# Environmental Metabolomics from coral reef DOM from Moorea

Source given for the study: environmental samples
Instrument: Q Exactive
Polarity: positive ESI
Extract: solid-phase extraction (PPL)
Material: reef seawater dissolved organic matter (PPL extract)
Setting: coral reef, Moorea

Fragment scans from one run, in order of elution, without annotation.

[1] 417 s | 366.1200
96.081/11
109.058/3
258.082/13
294.057/66
343.112/12
348.107/31
366.115/100

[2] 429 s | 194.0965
107.049/1
135.044/11
194.097/100

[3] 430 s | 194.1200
107.049/4
135.044/56
152.063/3
194.117/100

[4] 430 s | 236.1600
117.055/4
159.065/100
236.163/50

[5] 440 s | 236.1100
117.055/3
159.065/100

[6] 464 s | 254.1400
91.031/3
198.081/100

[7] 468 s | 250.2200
219.174/100
250.216/9

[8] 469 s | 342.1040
188.128/3
268.979/10
284.026/12
285.009/34
303.020/4
308.061/9
324.093/100
324.230/8
324.267/4
342.105/8

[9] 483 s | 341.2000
121.101/1
141.138/1
305.220/16
341.197/100

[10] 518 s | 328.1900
95.085/5
156.138/3
205.099/52
275.200/3
310.252/100

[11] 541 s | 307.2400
261.232/25
289.227/100

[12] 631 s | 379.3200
129.018/76
130.021/29
157.013/6
158.016/3
185.081/40
186.084/38
259.154/4
260.157/10
379.319/100
